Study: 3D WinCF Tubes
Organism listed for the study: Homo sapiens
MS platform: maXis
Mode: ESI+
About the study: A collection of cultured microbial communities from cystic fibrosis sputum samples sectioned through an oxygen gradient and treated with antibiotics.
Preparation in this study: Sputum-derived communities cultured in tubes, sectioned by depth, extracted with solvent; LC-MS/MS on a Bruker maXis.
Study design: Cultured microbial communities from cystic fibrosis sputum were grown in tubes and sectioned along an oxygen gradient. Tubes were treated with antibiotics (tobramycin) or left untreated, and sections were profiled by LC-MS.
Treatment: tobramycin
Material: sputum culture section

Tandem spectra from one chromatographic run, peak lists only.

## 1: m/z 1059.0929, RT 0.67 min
91.9370 : 2 / 93.0645 : 5 /
98.9173 : 2 / 103.0544 : 2 /
104.0497 : 3 / 121.0606 : 54 /
122.0631 : 5 / 137.8471 : 2 /
138.0875 : 100 / 139.0909 : 7 /
922.0105 : 25 / 923.0121 : 6

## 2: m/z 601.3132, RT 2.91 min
116.0598 : 15 / 126.0557 : 14 /
127.0793 : 13 / 143.0725 : 14 /
155.0797 : 14 / 157.0950 : 23 /
179.0871 : 14 / 181.0900 : 14 /
183.1078 : 14 / 191.0412 : 16 /
209.0951 : 17 / 217.0749 : 16 /
217.1143 : 100 / 223.1119 : 16 /
228.1711 : 28 / 229.1210 : 14 /
254.1292 : 14 / 258.0579 : 14 /
260.0928 : 14 / 286.1375 : 26 /
288.1342 : 16 / 310.1353 : 14 /
336.1794 : 15 / 346.1618 : 15 /
353.2103 : 14 / 358.2041 : 15 /
384.2144 : 22 / 385.1984 : 20

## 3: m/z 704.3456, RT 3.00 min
115.0831 : 17 / 187.1023 : 14 /
249.1217 : 18 / 290.1318 : 14 /
306.1302 : 15 / 318.1990 : 15 /
329.1169 : 15 / 341.2316 : 13 /
345.1494 : 12 / 355.1219 : 15 /
373.1345 : 26 / 384.1660 : 12 /
395.2240 : 12 / 399.2330 : 14 /
405.1974 : 12 / 414.1962 : 15 /
415.1978 : 21 / 472.2325 : 15 /
486.2094 : 15 / 528.2711 : 22 /
531.2491 : 13 / 599.3102 : 13 /
635.1284 : 13 / 655.2946 : 13 /
662.4124 : 13 / 701.6971 : 16 /
702.3712 : 14 / 704.3438 : 100

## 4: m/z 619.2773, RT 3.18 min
87.0366 : 13 / 127.0901 : 12 /
130.0484 : 11 / 140.0654 : 12 /
149.0666 : 12 / 152.0546 : 15 /
171.0730 : 12 / 177.0974 : 12 /
201.1367 : 11 / 204.0851 : 12 /
215.1016 : 13 / 217.1161 : 100 /
231.0991 : 15 / 304.0974 : 32 /
316.1958 : 11 / 317.1999 : 12 /
339.1747 : 14 / 340.1419 : 12 /
348.0216 : 14 / 375.1646 : 20 /
403.1626 : 22 / 413.1994 : 12 /
417.0348 : 12 / 425.1399 : 21 /
439.1938 : 13 / 443.1855 : 13 /
500.2168 : 11 / 510.7057 : 16

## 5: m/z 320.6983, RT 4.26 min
84.0724 : 22 / 103.0866 : 9 /
111.0751 : 11 / 115.0297 : 10 /
121.0617 : 13 / 123.1104 : 13 /
136.1159 : 13 / 142.0825 : 8 /
143.0878 : 10 / 144.0799 : 9 /
159.0569 : 10 / 177.0152 : 9 /
177.0654 : 9 / 184.8845 : 9 /
195.1151 : 11 / 202.1021 : 9 /
216.1205 : 10 / 233.1870 : 100 /
234.1884 : 16 / 239.0564 : 10 /
242.0686 : 10 / 260.0475 : 9 /
269.1202 : 9 / 278.9856 : 9 /
279.0919 : 10 / 294.1440 : 10 /
319.1241 : 9 / 319.1674 : 16

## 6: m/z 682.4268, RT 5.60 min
86.0878 : 12 / 179.1031 : 11 /
186.9910 : 11 / 187.1324 : 16 /
256.9542 : 12 / 275.1677 : 10 /
284.1798 : 12 / 285.9317 : 14 /
289.1035 : 12 / 296.2621 : 11 /
316.9983 : 11 / 338.9150 : 12 /
349.1500 : 10 / 368.9343 : 10 /
377.2199 : 11 / 394.7896 : 11 /
409.1624 : 100 / 410.1658 : 32 /
411.1706 : 11 / 443.0475 : 13 /
458.3065 : 12 / 486.9858 : 10 /
490.8362 : 10 / 496.8483 : 13 /
511.0834 : 11 / 567.1190 : 11 /
568.2983 : 13 / 610.9169 : 11

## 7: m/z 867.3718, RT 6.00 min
120.0731 : 3 / 135.0583 : 2 /
162.0508 : 2 / 168.0316 : 2 /
184.0667 : 3 / 265.0566 : 2 /
330.1456 : 2 / 338.7796 : 2 /
341.3199 : 2 / 402.0945 : 2 /
415.1968 : 2 / 437.1911 : 3 /
438.3196 : 3 / 453.1671 : 100 /
454.1729 : 29 / 455.1687 : 16 /
456.1679 : 3 / 474.2436 : 2 /
496.5559 : 3 / 565.1278 : 2 /
605.5609 : 3 / 621.8928 : 3 /
636.9335 : 2 / 642.2473 : 2 /
665.3630 : 2 / 680.4506 : 3 /
688.7203 : 3 / 856.9446 : 2

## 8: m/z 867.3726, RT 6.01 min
437.1946 : 7 / 438.1957 : 2 /
453.1671 : 100 / 454.1707 : 24 /
455.1683 : 18 / 456.1655 : 2

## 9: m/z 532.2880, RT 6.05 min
100.0685 : 17 / 101.0761 : 16 /
105.0666 : 18 / 107.0828 : 22 /
118.0801 : 26 / 119.0810 : 100 /
120.0600 : 14 / 120.0849 : 31 /
129.0506 : 15 / 133.0601 : 38 /
136.0760 : 18 / 145.0600 : 18 /
159.0708 : 16 / 161.0123 : 18 /
169.0871 : 16 / 193.1294 : 18 /
250.9259 : 13 / 262.0970 : 16 /
263.1227 : 22 / 275.0719 : 14 /
324.2198 : 17 / 348.0029 : 14 /
382.8657 : 22 / 392.1789 : 17 /
401.2018 : 17 / 437.1947 : 18 /
437.2961 : 15 / 466.9341 : 14

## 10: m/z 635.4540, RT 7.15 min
136.8267 : 11 / 137.0919 : 11 /
154.0647 : 11 / 171.0599 : 12 /
177.1132 : 10 / 185.9674 : 9 /
227.7448 : 10 / 242.2854 : 9 /
276.1972 : 11 / 317.2138 : 11 /
319.1996 : 12 / 321.2445 : 13 /
334.1776 : 9 / 335.2187 : 88 /
336.2179 : 9 / 337.2068 : 19 /
338.2115 : 27 / 339.1895 : 74 /
340.1952 : 18 / 341.2021 : 14 /
343.2116 : 14 / 355.2158 : 100 /
356.2159 : 25 / 357.2414 : 11 /
358.6592 : 10 / 373.2306 : 10 /
430.3074 : 10 / 632.4200 : 9

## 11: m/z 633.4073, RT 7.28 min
119.0774 : 10 / 121.0378 : 10 /
133.0836 : 11 / 149.0981 : 10 /
157.1013 : 11 / 177.1106 : 14 /
256.9476 : 10 / 259.0229 : 10 /
290.2468 : 12 / 291.2411 : 22 /
302.1864 : 10 / 317.2103 : 12 /
318.2095 : 11 / 326.0729 : 12 /
333.1645 : 10 / 335.1233 : 55 /
336.0006 : 10 / 337.2072 : 14 /
339.1888 : 100 / 340.1946 : 35 /
343.2153 : 11 / 351.1882 : 32 /
353.2176 : 10 / 355.2136 : 15 /
369.1880 : 45 / 451.2522 : 11 /
462.2125 : 13 / 574.1605 : 10

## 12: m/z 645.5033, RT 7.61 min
89.0511 : 3 / 133.0806 : 4 /
218.0963 : 5 / 241.1881 : 3 /
251.1053 : 3 / 255.9574 : 3 /
261.1805 : 3 / 261.2254 : 3 /
270.1747 : 3 / 285.1789 : 3 /
319.2278 : 10 / 324.2661 : 5 /
329.2500 : 4 / 341.2028 : 9 /
342.2647 : 3 / 343.2232 : 16 /
344.2213 : 9 / 345.2344 : 100 /
346.2400 : 10 / 347.2506 : 9 /
347.2941 : 5 / 351.2476 : 3 /
375.2406 : 3 / 386.2590 : 4 /
495.2715 : 3 / 564.3098 : 3 /
642.4530 : 3 / 643.5034 : 4

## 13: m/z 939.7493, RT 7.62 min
101.0641 : 12 / 171.8068 : 11 /
287.0518 : 10 / 314.7050 : 12 /
332.0695 : 12 / 339.2183 : 12 /
341.2029 : 46 / 343.1876 : 10 /
343.2203 : 11 / 345.2397 : 19 /
359.2367 : 10 / 375.2568 : 13 /
448.3136 : 11 / 462.2122 : 11 /
533.3767 : 15 / 566.1955 : 13 /
579.4691 : 12 / 582.3197 : 11 /
635.4559 : 23 / 637.4625 : 10 /
638.4771 : 11 / 639.4866 : 100 /
640.4888 : 64 / 640.5773 : 10 /
641.4775 : 25 / 644.5002 : 11 /
644.5824 : 13 / 659.5040 : 12

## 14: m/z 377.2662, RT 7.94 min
91.0491 : 30 / 95.0452 : 21 /
119.0819 : 26 / 120.0732 : 25 /
135.0861 : 16 / 143.0798 : 21 /
154.0666 : 22 / 156.1313 : 17 /
161.1336 : 22 / 167.0283 : 19 /
181.1068 : 21 / 182.0811 : 100 /
183.0880 : 31 / 194.0959 : 52 /
195.0814 : 21 / 196.1026 : 21 /
202.0316 : 18 / 207.1324 : 25 /
232.0704 : 17 / 235.0628 : 28 /
237.1674 : 30 / 264.2709 : 34 /
278.1436 : 18 / 284.1331 : 26 /
341.1806 : 17 / 343.2231 : 35 /
357.2232 : 17 / 362.3322 : 21

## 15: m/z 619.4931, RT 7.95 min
96.0849 : 11 / 104.1026 : 12 /
119.0806 : 13 / 149.1202 : 14 /
168.0601 : 10 / 179.0633 : 14 /
184.0742 : 12 / 185.0931 : 10 /
195.0822 : 17 / 203.0869 : 10 /
215.1418 : 10 / 225.0651 : 12 /
256.9480 : 10 / 264.2661 : 28 /
269.1470 : 11 / 321.2382 : 100 /
321.8658 : 13 / 322.2400 : 24 /
340.3549 : 12 / 345.9706 : 11 /
374.2609 : 13 / 376.2478 : 10 /
380.2182 : 12 / 395.9757 : 13 /
445.3773 : 10 / 469.0936 : 10 /
531.1443 : 13 / 535.2617 : 11

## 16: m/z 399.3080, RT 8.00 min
93.0592 : 9 / 98.9766 : 11 /
121.0662 : 12 / 137.1291 : 9 /
142.0233 : 12 / 155.1192 : 11 /
155.9919 : 8 / 157.0963 : 13 /
167.1102 : 13 / 176.0671 : 10 /
184.0611 : 8 / 190.1107 : 9 /
200.9646 : 9 / 215.1705 : 9 /
225.1274 : 8 / 231.1080 : 11 /
239.1365 : 8 / 244.1206 : 12 /
264.2692 : 10 / 271.2083 : 10 /
272.1486 : 10 / 283.2587 : 12 /
295.0415 : 9 / 345.3158 : 11 /
357.1324 : 12 / 397.1427 : 11 /
397.2385 : 11 / 399.3088 : 100

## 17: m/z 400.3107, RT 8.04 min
86.0966 : 33 / 120.0402 : 36 /
124.9943 : 31 / 137.0475 : 31 /
145.0982 : 35 / 167.0690 : 30 /
169.0843 : 29 / 178.0137 : 29 /
199.1172 : 22 / 217.1080 : 26 /
235.1415 : 26 / 250.1548 : 22 /
253.0746 : 26 / 253.1916 : 23 /
264.2638 : 27 / 273.1824 : 22 /
311.2865 : 21 / 317.1888 : 21 /
326.7478 : 28 / 333.1606 : 29 /
335.1592 : 23 / 343.1985 : 21 /
344.2378 : 25 / 347.2798 : 24 /
347.3058 : 24 / 380.3181 : 21 /
384.3137 : 24 / 400.3093 : 100

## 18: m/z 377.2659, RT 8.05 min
76.0056 : 39 / 88.0708 : 52 /
99.0378 : 39 / 102.9635 : 43 /
136.1067 : 39 / 143.0890 : 43 /
149.0058 : 42 / 151.0951 : 43 /
152.1035 : 63 / 159.0306 : 41 /
161.0904 : 46 / 167.0253 : 46 /
171.0832 : 58 / 182.0812 : 100 /
183.0887 : 58 / 184.0637 : 44 /
184.0880 : 50 / 189.0077 : 63 /
194.0919 : 67 / 195.0915 : 48 /
195.1124 : 40 / 209.1020 : 53 /
242.0780 : 50 / 251.0454 : 45 /
253.1158 : 42 / 274.0934 : 42 /
310.0953 : 52 / 321.2484 : 54

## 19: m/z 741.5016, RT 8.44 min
80.9406 : 19 / 124.1255 : 15 /
179.0016 : 13 / 184.0698 : 100 /
186.0728 : 14 / 204.0818 : 23 /
268.0027 : 13 / 280.2586 : 13 /
293.0777 : 14 / 338.2777 : 13 /
340.3025 : 15 / 349.2112 : 23 /
353.2677 : 28 / 354.2677 : 15 /
376.8060 : 15 / 387.2338 : 15 /
411.2271 : 28 / 413.2654 : 17 /
423.4152 : 13 / 467.2039 : 15 /
506.3630 : 18 / 575.4845 : 14 /
579.0187 : 15 / 603.5339 : 33 /
604.5367 : 22 / 605.5414 : 26 /
681.4968 : 13 / 703.2499 : 16

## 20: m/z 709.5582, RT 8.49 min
83.0766 : 7 / 98.9826 : 9 /
116.0663 : 8 / 121.0619 : 8 /
124.9977 : 9 / 168.0367 : 7 /
184.0699 : 100 / 185.0748 : 21 /
186.0751 : 16 / 229.7834 : 7 /
274.2155 : 9 / 290.7112 : 9 /
317.2070 : 8 / 349.2080 : 7 /
353.2626 : 31 / 354.2638 : 18 /
369.3581 : 9 / 374.2682 : 8 /
379.2800 : 29 / 380.2906 : 15 /
427.2288 : 10 / 477.3177 : 7 /
532.8082 : 8 / 534.3280 : 8 /
537.4085 : 9 / 585.4377 : 7 /
705.4778 : 8 / 709.5491 : 7

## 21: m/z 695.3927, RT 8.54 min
178.9835 : 12 / 195.1016 : 13 /
206.0494 : 10 / 211.0704 : 10 /
215.0222 : 10 / 227.0437 : 11 /
239.0354 : 9 / 243.0565 : 10 /
282.2697 : 16 / 308.1215 : 12 /
319.2285 : 10 / 334.2180 : 9 /
335.1417 : 10 / 337.1716 : 15 /
338.1288 : 10 / 338.1676 : 15 /
340.1677 : 17 / 343.2398 : 11 /
349.1947 : 9 / 354.2013 : 10 /
356.1681 : 9 / 365.2705 : 20 /
380.2785 : 9 / 413.2211 : 16 /
414.2388 : 18 / 535.3444 : 9 /
551.5007 : 15 / 695.3915 : 100

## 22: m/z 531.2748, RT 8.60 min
95.0781 : 14 / 102.0640 : 18 /
119.0793 : 100 / 131.0411 : 13 /
133.0602 : 19 / 138.0504 : 15 /
156.0617 : 13 / 163.0393 : 13 /
163.0723 : 13 / 169.0821 : 18 /
181.0514 : 14 / 181.0853 : 22 /
187.1052 : 13 / 189.0532 : 13 /
202.0824 : 16 / 207.0877 : 14 /
213.0722 : 25 / 225.0678 : 13 /
253.0714 : 17 / 255.0872 : 13 /
263.1260 : 17 / 265.1894 : 13 /
310.0924 : 22 / 365.1907 : 13 /
388.3780 : 15 / 416.1830 : 15 /
426.3379 : 13 / 465.3167 : 15

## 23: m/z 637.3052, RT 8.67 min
97.0929 : 8 / 108.0870 : 11 /
130.0461 : 8 / 147.1100 : 33 /
188.0689 : 8 / 223.9866 : 9 /
232.0701 : 8 / 239.0413 : 16 /
253.2647 : 9 / 258.1152 : 9 /
264.2665 : 12 / 280.9717 : 8 /
325.2123 : 11 / 337.0237 : 15 /
338.0297 : 11 / 378.0579 : 8 /
393.0831 : 43 / 394.0969 : 10 /
447.2848 : 10 / 469.1166 : 16 /
485.4163 : 10 / 525.1798 : 53 /
526.1825 : 24 / 581.2436 : 100 /
582.2467 : 39 / 583.2358 : 15 /
634.5073 : 8 / 637.3029 : 38

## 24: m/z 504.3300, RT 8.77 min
140.1817 : 15 / 148.1072 : 23 /
162.0585 : 14 / 163.1074 : 26 /
179.0649 : 22 / 180.1316 : 17 /
181.1201 : 22 / 190.1175 : 27 /
208.1284 : 32 / 230.1092 : 13 /
236.1243 : 40 / 237.1288 : 27 /
249.1095 : 16 / 250.1082 : 14 /
254.1363 : 38 / 264.2687 : 18 /
266.1939 : 15 / 303.1499 : 14 /
305.1730 : 24 / 310.2220 : 16 /
343.7777 : 17 / 392.2120 : 33 /
393.2101 : 19 / 443.2989 : 16 /
444.3089 : 93 / 445.3124 : 17 /
502.3125 : 16 / 504.3263 : 100

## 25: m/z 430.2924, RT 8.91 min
82.9390 : 12 / 106.0732 : 14 /
117.9544 : 12 / 118.0796 : 11 /
120.0756 : 11 / 121.0599 : 13 /
122.0900 : 16 / 149.0594 : 11 /
151.1002 : 12 / 169.0407 : 12 /
171.0757 : 12 / 173.1385 : 12 /
174.0474 : 12 / 185.0734 : 12 /
188.1427 : 16 / 195.0638 : 14 /
195.1208 : 12 / 210.1097 : 11 /
222.1105 : 12 / 237.1031 : 14 /
244.0868 : 17 / 283.2691 : 17 /
318.1687 : 23 / 319.1720 : 11 /
374.2607 : 12 / 427.3200 : 19 /
428.3094 : 12 / 430.2915 : 100

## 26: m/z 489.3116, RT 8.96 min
97.0968 : 8 / 150.0585 : 9 /
193.0880 : 9 / 201.0497 : 10 /
209.1223 : 8 / 211.1049 : 8 /
216.1603 : 7 / 223.9925 : 8 /
227.1722 : 9 / 242.1462 : 8 /
264.2383 : 9 / 268.1138 : 7 /
289.7662 : 11 / 296.2448 : 9 /
300.1684 : 10 / 307.1099 : 8 /
343.3167 : 8 / 363.1711 : 14 /
372.2249 : 10 / 372.3592 : 9 /
373.9182 : 8 / 427.3639 : 9 /
443.3109 : 9 / 450.3744 : 7 /
451.4096 : 8 / 486.3031 : 9 /
487.2952 : 8 / 489.3146 : 100

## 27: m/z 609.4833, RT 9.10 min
86.0879 : 5 / 95.0762 : 6 /
135.1093 : 5 / 137.1294 : 6 /
145.0986 : 5 / 155.0056 : 6 /
165.1070 : 5 / 181.1549 : 5 /
184.0719 : 10 / 239.1461 : 5 /
242.0971 : 5 / 265.1507 : 6 /
288.1514 : 5 / 314.2474 : 5 /
315.1855 : 6 / 323.1545 : 5 /
325.1480 : 6 / 327.1777 : 5 /
327.2259 : 100 / 328.2316 : 42 /
329.2291 : 11 / 334.2145 : 7 /
564.4008 : 6 / 565.0952 : 7 /
565.3740 : 5 / 575.5436 : 7 /
606.5867 : 5 / 607.4481 : 9

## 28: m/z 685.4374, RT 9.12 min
117.0923 : 10 / 163.1103 : 9 /
184.0704 : 26 / 186.1167 : 10 /
233.1752 : 20 / 263.2345 : 9 /
264.2654 : 10 / 272.1588 : 9 /
277.1531 : 9 / 281.1385 : 11 /
283.1252 : 9 / 285.2968 : 9 /
312.3894 : 10 / 327.2208 : 39 /
331.2808 : 9 / 351.2472 : 10 /
383.1890 : 9 / 393.2468 : 9 /
409.2533 : 10 / 493.3718 : 9 /
521.2992 : 10 / 532.4276 : 9 /
542.4969 : 16 / 550.8862 : 10 /
551.3124 : 9 / 640.3798 : 9 /
665.4604 : 11 / 685.4355 : 100

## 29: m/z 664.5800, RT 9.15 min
80.0479 : 14 / 153.0811 : 15 /
168.0368 : 15 / 239.1029 : 15 /
291.2199 : 14 / 308.0898 : 12 /
327.0808 : 13 / 379.1489 : 15 /
381.2972 : 100 / 382.3045 : 21 /
382.3601 : 13 / 383.3011 : 22 /
439.1926 : 14 / 495.2698 : 35 /
502.5016 : 18 / 503.4906 : 24 /
504.4942 : 13 / 520.5071 : 18 /
551.3280 : 16 / 552.3226 : 18 /
603.3766 : 15 / 604.3802 : 13 /
607.3820 : 15 / 661.4140 : 23 /
661.4842 : 22 / 662.4116 : 29 /
662.4247 : 21 / 662.5765 : 14

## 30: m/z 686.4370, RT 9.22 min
99.0716 : 17 / 102.0177 : 17 /
111.1130 : 21 / 119.0970 : 17 /
138.0877 : 18 / 141.0821 : 24 /
161.0628 : 21 / 184.0704 : 42 /
226.9536 : 23 / 233.2193 : 18 /
255.7829 : 18 / 264.0381 : 18 /
271.1529 : 17 / 293.1089 : 17 /
299.0949 : 18 / 327.2261 : 54 /
409.2549 : 29 / 425.2383 : 19 /
480.2972 : 21 / 503.1332 : 18 /
530.3196 : 22 / 609.4500 : 19 /
617.5132 : 22 / 666.6401 : 23 /
670.5053 : 22 / 683.4892 : 23 /
684.4495 : 26 / 686.4359 : 100

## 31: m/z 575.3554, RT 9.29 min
91.0509 : 13 / 157.0790 : 14 /
167.0333 : 11 / 176.1597 : 10 /
181.1227 : 12 / 207.1208 : 11 /
233.0751 : 15 / 251.0944 : 33 /
291.0860 : 17 / 334.0981 : 14 /
344.2459 : 12 / 351.1096 : 11 /
391.2784 : 10 / 403.2061 : 32 /
405.2217 : 12 / 443.2862 : 12 /
447.8430 : 12 / 463.2267 : 34 /
463.3120 : 16 / 464.2260 : 13 /
478.3304 : 13 / 516.3368 : 11 /
554.0447 : 14 / 557.4469 : 12 /
573.1661 : 12 / 573.4413 : 20 /
573.5884 : 12 / 575.3553 : 100

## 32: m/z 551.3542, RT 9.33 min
119.0818 : 14 / 121.1012 : 13 /
151.1000 : 14 / 179.0708 : 20 /
185.0774 : 34 / 186.0774 : 13 /
197.0762 : 15 / 225.0705 : 29 /
250.1424 : 18 / 251.0857 : 22 /
264.2669 : 66 / 265.2681 : 22 /
266.2876 : 13 / 268.0942 : 15 /
278.1531 : 13 / 282.2809 : 17 /
327.1049 : 14 / 377.3907 : 18 /
379.2094 : 17 / 380.3158 : 13 /
385.3045 : 14 / 437.2127 : 22 /
439.2286 : 18 / 490.3223 : 18 /
491.3281 : 17 / 509.3362 : 14 /
549.3375 : 100 / 551.3536 : 85

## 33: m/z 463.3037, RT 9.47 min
80.0533 : 11 / 110.0616 : 8 /
113.0557 : 7 / 141.0493 : 15 /
150.0271 : 6 / 153.0517 : 6 /
161.0530 : 7 / 172.9086 : 7 /
182.0549 : 8 / 200.0615 : 6 /
213.9394 : 7 / 255.1128 : 6 /
270.2081 : 6 / 270.3094 : 7 /
278.1073 : 10 / 305.2773 : 7 /
317.9868 : 7 / 331.7625 : 9 /
350.0759 : 8 / 351.1803 : 44 /
352.1767 : 21 / 357.2196 : 7 /
361.8141 : 8 / 403.2477 : 9 /
407.2277 : 8 / 407.2512 : 8 /
460.3947 : 6 / 463.3040 : 100

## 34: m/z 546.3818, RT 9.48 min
119.0437 : 15 / 123.0444 : 17 /
137.0526 : 43 / 163.0704 : 36 /
165.0529 : 36 / 167.0703 : 19 /
179.0686 : 21 / 181.0881 : 17 /
183.0631 : 65 / 185.0756 : 40 /
193.0939 : 15 / 207.0624 : 36 /
208.0641 : 28 / 209.0782 : 29 /
225.0742 : 80 / 226.0768 : 15 /
235.1575 : 17 / 245.0974 : 21 /
249.2226 : 21 / 253.0564 : 16 /
377.1917 : 20 / 378.1862 : 15 /
379.2035 : 15 / 433.2534 : 37 /
434.2521 : 35 / 437.2149 : 18 /
544.3609 : 45 / 546.3779 : 100

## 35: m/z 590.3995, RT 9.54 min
111.0227 : 12 / 161.1205 : 13 /
177.0865 : 11 / 182.0437 : 14 /
193.1568 : 10 / 238.1167 : 11 /
268.1196 : 10 / 279.2512 : 10 /
283.1145 : 10 / 290.2803 : 11 /
294.2155 : 11 / 299.2319 : 12 /
305.1339 : 10 / 310.3079 : 11 /
327.3391 : 11 / 330.9761 : 12 /
339.1558 : 13 / 366.1542 : 17 /
419.2453 : 10 / 461.2465 : 9 /
463.3023 : 12 / 478.2832 : 10 /
479.2562 : 19 / 479.3383 : 12 /
527.5526 : 10 / 563.1624 : 12 /
588.5538 : 15 / 590.4028 : 100

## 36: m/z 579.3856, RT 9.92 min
83.0785 : 15 / 121.0992 : 12 /
130.8569 : 14 / 137.1270 : 13 /
156.0642 : 18 / 163.0597 : 13 /
165.0840 : 14 / 183.0380 : 13 /
190.0617 : 16 / 193.1132 : 12 /
194.1117 : 12 / 207.0751 : 15 /
242.2796 : 14 / 265.2534 : 15 /
278.2100 : 13 / 282.1596 : 14 /
282.3165 : 13 / 302.1420 : 12 /
366.0384 : 13 / 367.3250 : 15 /
405.2299 : 12 / 447.3974 : 14 /
466.3293 : 13 / 467.2600 : 16 /
577.3708 : 37 / 577.4479 : 13 /
577.4910 : 21 / 579.3856 : 100

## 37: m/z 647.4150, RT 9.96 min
105.0662 : 15 / 135.1185 : 15 /
177.1128 : 14 / 187.0945 : 14 /
217.1178 : 15 / 235.1323 : 28 /
236.1322 : 28 / 252.2790 : 16 /
264.1286 : 21 / 264.2676 : 37 /
265.2625 : 15 / 271.1663 : 15 /
281.1357 : 19 / 282.1406 : 26 /
288.1312 : 15 / 300.2480 : 16 /
330.1856 : 16 / 456.1604 : 15 /
494.4192 : 15 / 536.2853 : 14 /
587.3883 : 25 / 588.4000 : 26 /
644.4261 : 14 / 644.5969 : 24 /
645.4426 : 32 / 645.4774 : 65 /
645.6017 : 17 / 647.4149 : 100

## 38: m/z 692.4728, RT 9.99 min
101.0623 : 19 / 121.0949 : 16 /
136.0676 : 20 / 155.0674 : 17 /
161.1236 : 20 / 177.1057 : 16 /
180.1717 : 16 / 184.0700 : 20 /
195.0074 : 20 / 203.1171 : 17 /
211.2612 : 17 / 224.9818 : 19 /
225.0563 : 19 / 228.0850 : 18 /
232.1129 : 19 / 340.2172 : 17 /
368.2821 : 25 / 386.3087 : 17 /
445.2643 : 17 / 450.2892 : 19 /
498.3371 : 23 / 549.4880 : 18 /
580.3445 : 17 / 632.4581 : 83 /
633.4496 : 54 / 689.5157 : 49 /
690.5335 : 31 / 692.4726 : 100

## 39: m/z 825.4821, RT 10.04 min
86.0878 : 13 / 101.0703 : 12 /
124.0837 : 21 / 129.8898 : 12 /
146.9781 : 12 / 184.0695 : 74 /
206.0464 : 13 / 232.1277 : 13 /
264.2679 : 13 / 288.9800 : 12 /
289.9727 : 14 / 303.9819 : 12 /
305.9807 : 100 / 306.9810 : 13 /
307.0507 : 14 / 395.1331 : 14 /
463.2303 : 12 / 521.3851 : 13 /
537.4800 : 12 / 606.4341 : 14 /
630.6287 : 15 / 664.4963 : 17 /
687.6223 : 23 / 697.4542 : 12 /
756.5389 : 12 / 769.5961 : 15 /
806.6368 : 12 / 810.7012 : 15

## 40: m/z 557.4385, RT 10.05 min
95.0781 : 5 / 130.0891 : 5 /
131.0570 : 9 / 166.1660 : 5 /
197.0780 : 5 / 246.1751 : 6 /
254.9411 : 5 / 258.9560 : 5 /
259.1640 : 5 / 262.2517 : 5 /
263.1313 : 6 / 264.2643 : 12 /
281.2885 : 6 / 283.2791 : 6 /
289.1779 : 5 / 298.7032 : 6 /
321.0031 : 5 / 349.3395 : 6 /
359.1718 : 8 / 402.2914 : 6 /
448.3100 : 6 / 452.1525 : 5 /
513.3598 : 7 / 515.3078 : 5 /
521.4035 : 5 / 523.4435 : 5 /
539.5239 : 5 / 557.4382 : 100

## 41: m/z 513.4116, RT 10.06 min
77.0143 : 5 / 86.0933 : 9 /
105.0641 : 6 / 107.0806 : 6 /
142.9371 : 5 / 149.1273 : 5 /
173.1097 : 6 / 175.1400 : 7 /
195.1376 : 5 / 203.1428 : 7 /
252.8822 : 5 / 253.9296 : 7 /
280.2914 : 7 / 287.0320 : 5 /
324.2773 : 6 / 369.3544 : 5 /
370.3751 : 8 / 399.3293 : 6 /
425.4189 : 6 / 426.3624 : 6 /
428.3266 : 6 / 473.4085 : 6 /
474.6506 : 6 / 475.2311 : 7 /
509.3951 : 6 / 510.4185 : 5 /
511.3800 : 9 / 513.4116 : 100

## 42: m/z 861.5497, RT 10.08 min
184.0666 : 20 / 415.1739 : 88 /
416.1765 : 10 / 417.1830 : 11 /
471.2371 : 100 / 472.2375 : 25 /
473.2421 : 12 / 527.3002 : 93 /
528.3047 : 23 / 529.3043 : 20 /
563.2307 : 36 / 564.2296 : 13 /
581.2374 : 52 / 582.2463 : 33 /
583.3668 : 18 / 619.2885 : 17 /
620.2937 : 18 / 637.2998 : 23 /
638.3056 : 23 / 675.3537 : 23 /
676.3547 : 13 / 677.3510 : 11 /
693.3593 : 14 / 731.4100 : 23 /
732.4231 : 14 / 800.5368 : 11 /
858.5282 : 11 / 861.5554 : 22

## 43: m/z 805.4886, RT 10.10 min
134.1129 : 9 / 137.0618 : 10 /
184.0687 : 15 / 219.1713 : 15 /
264.2709 : 9 / 284.1431 : 12 /
353.1322 : 10 / 411.0489 : 9 /
415.1757 : 96 / 416.1838 : 32 /
471.2392 : 100 / 472.2368 : 24 /
472.3238 : 12 / 527.2996 : 89 /
528.3058 : 23 / 529.3029 : 15 /
563.2300 : 25 / 564.2241 : 16 /
581.2404 : 25 / 619.2957 : 11 /
620.2858 : 14 / 675.3549 : 22 /
676.3608 : 10 / 718.4306 : 10 /
731.4150 : 11 / 732.4020 : 13 /
733.4805 : 9 / 802.5907 : 10

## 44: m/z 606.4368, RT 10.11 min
110.0907 : 4 / 133.0949 : 4 /
159.1162 : 5 / 191.1403 : 5 /
192.0623 : 11 / 207.0865 : 4 /
207.1295 : 4 / 215.1155 : 4 /
216.1385 : 6 / 217.1232 : 6 /
219.0960 : 5 / 222.1253 : 5 /
234.0733 : 5 / 245.1283 : 6 /
261.1231 : 5 / 276.1579 : 21 /
277.1621 : 6 / 304.1527 : 24 /
322.1634 : 100 / 323.1666 : 23 /
324.1625 : 8 / 388.2833 : 8 /
434.2904 : 28 / 435.2888 : 5 /
436.2954 : 6 / 546.4154 : 12 /
604.4093 : 4 / 606.4396 : 4

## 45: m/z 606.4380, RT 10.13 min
97.0951 : 9 / 104.9115 : 9 /
192.0677 : 15 / 193.1216 : 10 /
195.1683 : 9 / 203.1003 : 10 /
207.1316 : 17 / 208.1006 : 9 /
217.1226 : 24 / 219.1315 : 9 /
220.1568 : 10 / 221.1105 : 9 /
232.8282 : 11 / 235.1305 : 14 /
264.2701 : 15 / 276.1589 : 64 /
277.1670 : 14 / 278.2300 : 9 /
304.1533 : 20 / 322.1630 : 100 /
322.2038 : 12 / 323.1636 : 12 /
388.2861 : 30 / 416.2900 : 10 /
417.2809 : 9 / 434.2951 : 13 /
603.9608 : 9 / 606.4431 : 15

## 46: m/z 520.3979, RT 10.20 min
87.9589 : 17 / 118.0794 : 14 /
119.0773 : 18 / 121.0946 : 13 /
148.0754 : 14 / 149.0938 : 21 /
169.0507 : 18 / 189.9243 : 13 /
190.1207 : 23 / 191.1002 : 39 /
191.1481 : 13 / 192.1030 : 14 /
209.1106 : 13 / 209.1394 : 13 /
232.1330 : 50 / 250.1416 : 100 /
251.1439 : 29 / 260.1245 : 13 /
278.1378 : 54 / 296.1414 : 30 /
300.1991 : 13 / 321.2448 : 14 /
403.4303 : 15 / 408.2776 : 23 /
465.1657 : 15 / 517.2125 : 14 /
517.3013 : 13 / 520.4005 : 50

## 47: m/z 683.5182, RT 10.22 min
131.0773 : 5 / 187.0691 : 5 /
205.0841 : 11 / 223.0912 : 13 /
233.0773 : 17 / 234.0817 : 8 /
242.1133 : 5 / 244.1291 : 5 /
251.0885 : 68 / 252.0939 : 4 /
258.1441 : 5 / 262.1391 : 11 /
269.0997 : 100 / 270.1049 : 14 /
280.1534 : 7 / 289.1348 : 5 /
290.1340 : 24 / 306.1324 : 9 /
307.1329 : 4 / 308.1472 : 31 /
309.1511 : 5 / 321.0927 : 5 /
325.1633 : 40 / 364.2036 : 7 /
381.2319 : 5 / 382.2200 : 8 /
437.2927 : 5 / 628.4495 : 5

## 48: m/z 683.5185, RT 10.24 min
159.0777 : 11 / 187.0727 : 12 /
205.0835 : 12 / 216.0695 : 7 /
223.0942 : 8 / 233.0778 : 21 /
244.1290 : 12 / 246.1044 : 6 /
251.0894 : 71 / 262.1456 : 12 /
269.1002 : 100 / 270.1008 : 9 /
280.1497 : 10 / 288.1142 : 14 /
290.1350 : 20 / 306.1303 : 11 /
307.1483 : 6 / 308.1481 : 63 /
309.1518 : 13 / 311.1117 : 9 /
325.1623 : 24 / 336.2126 : 6 /
364.2112 : 8 / 365.2145 : 7 /
438.2874 : 6 / 574.3398 : 8 /
626.4427 : 6 / 628.4502 : 6

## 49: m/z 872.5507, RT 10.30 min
120.9616 : 8 / 173.1389 : 8 /
184.0706 : 17 / 207.9947 : 7 /
219.1729 : 7 / 247.1122 : 7 /
309.0053 : 8 / 313.1318 : 7 /
327.2272 : 8 / 392.1959 : 15 /
408.2172 : 7 / 446.2621 : 8 /
447.2992 : 8 / 605.4012 : 7 /
667.5030 : 7 / 679.4466 : 8 /
681.4274 : 7 / 725.5809 : 7 /
740.4539 : 7 / 791.5811 : 9 /
809.6152 : 9 / 812.5408 : 10 /
813.5397 : 7 / 814.8632 : 7 /
869.5491 : 7 / 869.7618 : 7 /
870.5747 : 7 / 872.5495 : 100

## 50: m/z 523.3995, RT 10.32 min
87.0367 : 46 / 119.0796 : 55 /
133.0605 : 63 / 163.0724 : 44 /
177.1029 : 50 / 179.0660 : 57 /
184.0749 : 47 / 184.8931 : 52 /
189.0505 : 47 / 190.9005 : 44 /
197.0948 : 45 / 207.0731 : 47 /
208.0661 : 48 / 219.0990 : 56 /
225.0740 : 96 / 237.1338 : 45 /
250.1491 : 57 / 270.3093 : 45 /
280.2728 : 47 / 305.3466 : 47 /
351.3712 : 46 / 382.3336 : 53 /
408.2768 : 56 / 435.3659 : 51 /
462.7177 : 47 / 505.8706 : 51 /
521.3157 : 62 / 521.3885 : 100

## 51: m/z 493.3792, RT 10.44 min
45.9160 : 5 / 97.0576 : 4 /
105.0660 : 4 / 109.0613 : 10 /
133.0557 : 5 / 181.0468 : 7 /
203.1120 : 4 / 210.0662 : 4 /
252.8724 : 4 / 253.0446 : 4 /
255.1250 : 4 / 302.1415 : 5 /
317.2847 : 4 / 318.7849 : 4 /
359.1262 : 5 / 405.3264 : 100 /
405.4065 : 4 / 406.3282 : 18 /
406.4586 : 4 / 407.3380 : 5 /
433.3188 : 38 / 434.3242 : 10 /
435.3361 : 6 / 451.3314 : 29 /
452.3329 : 21 / 454.3229 : 9 /
491.3070 : 5 / 493.3783 : 13
